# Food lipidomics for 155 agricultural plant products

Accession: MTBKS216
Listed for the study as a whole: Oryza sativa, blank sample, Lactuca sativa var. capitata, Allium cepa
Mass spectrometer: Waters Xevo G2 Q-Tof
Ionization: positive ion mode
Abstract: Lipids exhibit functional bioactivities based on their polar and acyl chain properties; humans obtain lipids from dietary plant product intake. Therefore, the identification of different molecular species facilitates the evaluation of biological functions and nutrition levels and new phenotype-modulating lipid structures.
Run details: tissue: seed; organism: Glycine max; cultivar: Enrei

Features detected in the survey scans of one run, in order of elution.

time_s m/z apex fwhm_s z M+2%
429 714.5038 1.1e3 60 - -
429 1032.8686 1.0e3 26 - -
429 1006.8727 8.8e2 29 - -
429 1046.8758 6.6e2 17 - -
429 891.0595 6.5e2 18 - -
431 899.7856 1.4e3 13 - -
431 898.7895 1.2e3 14 - -
431 1042.8478 1.0e3 12 - -
431 964.8527 9.7e2 17 - -
431 171.1026 8.6e2 7 - -
434 913.4804 1.1e3 15 - -
436 988.8611 6.8e2 10 - -
436 1044.8536 6.8e2 15 - -
436 917.9446 5.7e2 10 - -
437 211.1367 1.3e3 10 - -
437 938.7628 1.0e3 8 - -
437 255.1213 8.3e2 8 - -
439 251.1836 1.5e3 46 - -
439 878.7907 1.1e3 15 - -
439 151.0963 9.2e2 19 - -
439 875.7908 9.2e2 15 - -
439 914.5643 8.6e2 10 - -
439 715.5091 6.6e2 35 - -
439 129.1051 5.5e2 13 - -
441 876.7760 1.9e3 8 - -
441 986.8328 1.8e3 47 - -
441 878.7705 1.2e3 17 - -
441 420.3169 9.3e2 30 - -
442 895.6741 2.2e3 13 - -
442 962.8353 2.1e3 13 1 46
442 898.7681 2.0e3 13 - -
442 188.9574 1.7e3 65 - -
442 279.1577 1.7e3 85 - -
442 908.8149 1.0e3 17 - -
444 947.8252 1.7e3 13 - -
444 1004.8542 1.5e3 19 - -
444 911.6590 1.1e3 8 - -
444 114.0911 7.4e2 9 - -
446 875.7670 2.0e3 19 - -
446 907.7966 1.5e3 33 - -
